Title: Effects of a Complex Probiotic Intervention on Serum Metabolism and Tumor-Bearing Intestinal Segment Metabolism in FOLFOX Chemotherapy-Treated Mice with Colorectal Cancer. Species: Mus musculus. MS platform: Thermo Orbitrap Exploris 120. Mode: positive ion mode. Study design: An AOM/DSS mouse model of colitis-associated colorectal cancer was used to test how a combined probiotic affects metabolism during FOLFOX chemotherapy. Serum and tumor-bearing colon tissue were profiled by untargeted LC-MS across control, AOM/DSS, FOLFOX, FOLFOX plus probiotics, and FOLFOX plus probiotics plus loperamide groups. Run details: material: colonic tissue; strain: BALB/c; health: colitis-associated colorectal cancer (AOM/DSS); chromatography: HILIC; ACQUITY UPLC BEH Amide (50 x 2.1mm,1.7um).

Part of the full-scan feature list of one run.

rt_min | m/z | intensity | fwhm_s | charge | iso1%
1.84 | 939.581 | 8.1e5 | 3 | - | -
1.84 | 500.254 | 8.0e5 | 5 | - | -
1.84 | 1005.711 | 6.2e5 | 3 | - | -
1.84 | 935.636 | 5.9e5 | 7 | - | -
1.84 | 751.462 | 5.9e5 | 3 | - | -
1.84 | 511.387 | 4.7e5 | 7 | - | -
1.84 | 913.543 | 3.9e5 | 3 | - | -
1.84 | 184.077 | 3.5e5 | 9 | - | -
1.84 | 266.284 | 3.4e5 | 3 | - | -
1.84 | 155.009 | 2.9e5 | 4 | - | -
1.84 | 155.013 | 2.8e5 | 5 | - | -
1.85 | 717.553 | 2.2e6 | 4 | 1 | 43
1.85 | 985.659 | 2.2e6 | 4 | 1 | 61
1.85 | 97.288 | 1.2e6 | 3 | - | -
1.85 | 897.569 | 1.1e6 | 3 | 1 | 49
1.85 | 109.575 | 5.7e5 | 3 | - | -
1.85 | 97.400 | 5.3e5 | 3 | - | -
1.85 | 205.104 | 5.3e5 | 3 | - | -
1.85 | 974.662 | 3.5e5 | 3 | - | -
1.85 | 560.367 | 3.0e5 | 3 | - | -
1.85 | 588.342 | 2.8e5 | 3 | - | -
1.85 | 89.107 | 2.6e5 | 35 | - | -
1.86 | 959.643 | 3.3e6 | 4 | 1 | 51
1.86 | 478.293 | 2.8e6 | 4 | 1 | 26
1.86 | 861.571 | 1.5e6 | 3 | - | -
1.86 | 812.543 | 1.3e6 | 4 | 1 | 47
1.86 | 983.641 | 1.3e6 | 7 | 1 | 52
1.86 | 1073.748 | 1.0e6 | 3 | - | -
1.86 | 492.366 | 9.4e5 | 3 | - | -
1.86 | 873.571 | 9.1e5 | 3 | - | -
1.86 | 588.437 | 8.6e5 | 4 | - | -
1.86 | 106.852 | 7.8e5 | 3 | - | -
1.86 | 747.602 | 4.5e5 | 4 | - | -
1.86 | 79.953 | 2.5e5 | 3 | - | -
1.87 | 552.438 | 1.9e6 | 4 | 1 | 34
1.87 | 454.293 | 1.6e6 | 3 | - | -
1.87 | 947.645 | 1.3e6 | 3 | 1 | 49
1.87 | 576.437 | 1.2e6 | 3 | - | -
1.87 | 131.094 | 1.1e6 | 5 | - | -
1.87 | 1067.702 | 1.0e6 | 3 | - | -
1.87 | 1069.716 | 1.0e6 | 3 | - | -
1.87 | 1071.733 | 1.0e6 | 3 | 1 | 61
1.87 | 116.416 | 8.5e5 | 3 | - | -
1.87 | 534.353 | 8.1e5 | 3 | - | -
1.87 | 586.420 | 8.0e5 | 3 | - | -
1.87 | 602.349 | 6.5e5 | 5 | - | -
1.87 | 166.051 | 6.3e5 | 3 | - | -
1.87 | 116.527 | 6.1e5 | 3 | - | -
1.87 | 650.461 | 4.9e5 | 3 | - | -
1.87 | 131.217 | 4.3e5 | 3 | - | -
1.87 | 80.177 | 3.7e5 | 3 | - | -
1.88 | 560.311 | 2.8e6 | 4 | 1 | 35
1.88 | 470.383 | 2.3e6 | 5 | 1 | 32
1.88 | 353.232 | 2.3e6 | 5 | 1 | 26
1.88 | 464.335 | 2.3e6 | 3 | 1 | 37
1.88 | 1043.700 | 2.0e6 | 3 | 1 | 65
1.88 | 535.354 | 1.2e6 | 3 | - | -
1.88 | 472.399 | 8.9e5 | 4 | - | -
1.88 | 606.363 | 5.6e5 | 3 | - | -
1.88 | 302.232 | 3.8e5 | 3 | - | -
1.88 | 130.590 | 3.4e5 | 3 | - | -
1.88 | 131.345 | 3.2e5 | 3 | - | -
1.90 | 560.407 | 1.6e6 | 5 | 1 | 39
1.90 | 732.395 | 1.3e6 | 3 | 1 | 30
1.90 | 466.351 | 1.3e6 | 4 | 1 | 29
1.90 | 550.421 | 1.1e6 | 4 | - | -
1.90 | 227.139 | 7.0e5 | 8 | - | -
1.91 | 575.124 | 3.3e6 | 4 | 1 | 22
1.91 | 1031.740 | 3.0e6 | 3 | 1 | 67
1.91 | 237.123 | 2.8e6 | 3 | 1 | 18
1.91 | 468.368 | 1.2e6 | 4 | - | -
1.91 | 558.391 | 1.1e6 | 3 | - | -
1.91 | 314.145 | 9.2e5 | 5 | - | -
1.91 | 141.138 | 8.5e5 | 3 | - | -
1.91 | 558.296 | 6.9e5 | 4 | - | -
1.91 | 505.203 | 6.5e5 | 3 | - | -
1.91 | 327.141 | 4.8e5 | 5 | - | -
1.91 | 335.221 | 4.0e5 | 3 | - | -
1.92 | 554.392 | 2.2e6 | 4 | 1 | 30
1.92 | 1015.671 | 1.9e6 | 2 | 1 | 47
1.92 | 1029.724 | 1.7e6 | 3 | - | -
1.92 | 138.043 | 1.6e6 | 4 | - | -
1.92 | 302.207 | 1.5e6 | 3 | - | -
1.92 | 786.401 | 1.0e6 | 3 | - | -
1.92 | 293.078 | 9.1e5 | 14 | - | -
1.92 | 332.096 | 6.7e5 | 10 | - | -
1.93 | 975.635 | 2.2e6 | 3 | - | -
1.93 | 504.307 | 2.1e6 | 5 | 1 | 41
1.93 | 748.389 | 2.0e6 | 4 | 1 | 53
1.93 | 548.347 | 1.4e6 | 3 | - | -
1.93 | 124.086 | 1.3e6 | 4 | - | -
1.93 | 110.186 | 1.3e6 | 2 | - | -
1.93 | 111.524 | 1.1e6 | 3 | - | -
1.93 | 507.325 | 8.9e5 | 5 | - | -
1.93 | 295.165 | 8.9e5 | 5 | - | -
1.93 | 125.575 | 8.6e5 | 3 | - | -
1.93 | 772.387 | 6.1e5 | 3 | - | -
1.93 | 341.305 | 4.6e5 | 3 | - | -
1.93 | 124.337 | 4.4e5 | 3 | - | -
1.93 | 380.131 | 3.4e5 | 13 | - | -
1.94 | 267.134 | 2.4e6 | 3 | 1 | 19
1.94 | 1001.689 | 2.1e6 | 3 | - | -
1.94 | 566.428 | 1.1e6 | 3 | - | -
1.94 | 127.095 | 1.1e6 | 4 | - | -
1.94 | 520.377 | 9.1e5 | 3 | - | -
1.94 | 116.107 | 5.4e5 | 5 | - | -
1.95 | 520.279 | 1.7e6 | 4 | - | -
1.95 | 1013.729 | 1.6e6 | 3 | 1 | 49
1.95 | 516.306 | 6.1e5 | 3 | - | -
1.95 | 170.117 | 5.2e5 | 7 | - | -
1.96 | 528.342 | 2.8e6 | 3 | 1 | 35
1.96 | 512.371 | 1.8e6 | 3 | - | -
1.96 | 275.142 | 1.1e6 | 3 | - | -
1.96 | 516.341 | 8.4e5 | 2 | - | -
1.96 | 285.082 | 6.2e5 | 5 | - | -
1.96 | 188.128 | 5.9e5 | 7 | - | -
1.96 | 382.330 | 4.3e5 | 7 | - | -
1.96 | 153.040 | 2.9e5 | 3 | - | -
1.96 | 199.999 | 2.8e5 | 8 | - | -
1.97 | 492.344 | 3.3e6 | 3 | 1 | 38
1.97 | 544.316 | 2.7e6 | 3 | - | -
1.97 | 936.648 | 2.6e6 | 3 | - | -
1.97 | 722.374 | 2.3e6 | 3 | 1 | 31
1.97 | 973.698 | 1.7e6 | 3 | 1 | 56
1.97 | 975.718 | 1.6e6 | 3 | - | -
1.97 | 736.425 | 1.3e6 | 3 | - | -
1.97 | 120.591 | 1.1e6 | 3 | - | -
1.97 | 377.145 | 9.0e5 | 4 | - | -
1.97 | 381.310 | 8.6e5 | 3 | - | -
1.97 | 490.292 | 7.5e5 | 3 | - | -
1.97 | 971.681 | 6.2e5 | 3 | - | -
1.97 | 759.571 | 3.8e5 | 8 | - | -
1.97 | 294.071 | 3.1e5 | 9 | - | -
1.98 | 931.650 | 2.5e6 | 3 | - | -
1.98 | 919.608 | 2.3e6 | 3 | 1 | 54
1.98 | 476.274 | 2.0e6 | 3 | - | -
1.98 | 933.672 | 1.7e6 | 3 | - | -
1.98 | 560.337 | 1.3e6 | 3 | - | -
1.98 | 540.413 | 1.3e6 | 3 | - | -
1.98 | 492.250 | 1.2e6 | 3 | - | -
1.98 | 124.039 | 8.1e5 | 3 | - | -
1.98 | 448.318 | 7.3e5 | 3 | - | -
1.98 | 564.352 | 4.7e5 | 3 | - | -
1.98 | 813.683 | 4.0e5 | 3 | - | -
1.98 | 158.012 | 3.4e5 | 9 | - | -
1.99 | 506.301 | 2.6e6 | 3 | 1 | 26
1.99 | 412.305 | 2.5e6 | 3 | 1 | 29
1.99 | 945.668 | 1.6e6 | 3 | 1 | 48
1.99 | 582.449 | 9.0e5 | 3 | - | -
1.99 | 288.217 | 8.0e5 | 3 | - | -
1.99 | 379.295 | 7.2e5 | 5 | - | -
1.99 | 756.392 | 7.0e5 | 3 | - | -
1.99 | 582.355 | 4.8e5 | 3 | - | -
1.99 | 788.614 | 3.4e5 | 3 | - | -
1.99 | 285.071 | 3.4e5 | 5 | - | -
1.99 | 732.555 | 3.1e5 | 4 | - | -
2.01 | 905.635 | 2.3e6 | 3 | 1 | 51
2.01 | 538.387 | 1.5e6 | 3 | - | -
2.01 | 402.321 | 7.7e5 | 3 | - | -
2.01 | 486.295 | 7.6e5 | 3 | 1 | 31
2.01 | 903.620 | 6.4e5 | 3 | - | -
2.01 | 922.674 | 5.6e5 | 3 | - | -
2.01 | 735.571 | 3.7e5 | 3 | - | -
2.01 | 746.606 | 2.8e5 | 3 | - | -
2.01 | 393.275 | 2.6e5 | 3 | - | -
2.02 | 879.619 | 2.7e6 | 3 | 1 | 47
2.02 | 708.394 | 2.4e6 | 3 | 1 | 44
2.02 | 554.417 | 2.0e6 | 3 | 1 | 34
2.02 | 422.302 | 1.1e6 | 3 | 1 | 30
2.02 | 474.298 | 8.3e5 | 3 | - | -
2.02 | 289.150 | 8.2e5 | 3 | - | -
2.02 | 174.098 | 7.6e5 | 3 | - | -
2.02 | 730.376 | 6.0e5 | 3 | - | -
2.02 | 783.571 | 3.9e5 | 4 | - | -
2.02 | 784.583 | 3.8e5 | 8 | - | -
2.02 | 811.603 | 3.7e5 | 9 | - | -
2.02 | 357.117 | 3.5e5 | 4 | - | -
2.03 | 552.402 | 1.3e6 | 3 | - | -
2.03 | 127.098 | 1.1e6 | 5 | - | -
2.03 | 198.062 | 7.9e5 | 3 | - | -
2.03 | 500.251 | 4.3e5 | 3 | - | -
2.03 | 538.350 | 3.4e5 | 3 | - | -
2.03 | 484.277 | 3.3e5 | 3 | - | -
2.03 | 402.206 | 3.1e5 | 3 | - | -
2.03 | 241.154 | 2.4e5 | 5 | - | -
2.04 | 426.298 | 3.1e6 | 3 | 1 | 21
2.04 | 384.274 | 2.7e6 | 3 | 1 | 22
2.04 | 374.229 | 1.0e6 | 3 | - | -
2.04 | 196.080 | 9.5e5 | 5 | - | -
2.04 | 510.355 | 9.5e5 | 7 | - | -
2.04 | 412.184 | 6.8e5 | 3 | - | -
2.04 | 335.222 | 6.4e5 | 7 | 1 | 23
2.04 | 395.290 | 4.6e5 | 20 | - | -
2.04 | 317.211 | 4.3e5 | 8 | - | -
2.04 | 343.101 | 3.7e5 | 4 | - | -
2.04 | 186.112 | 3.6e5 | 5 | - | -
2.04 | 168.077 | 3.3e5 | 5 | - | -
2.04 | 370.173 | 2.9e5 | 5 | - | -
2.04 | 104.992 | 2.8e5 | 5 | - | -
2.04 | 536.335 | 2.7e5 | 5 | - | -
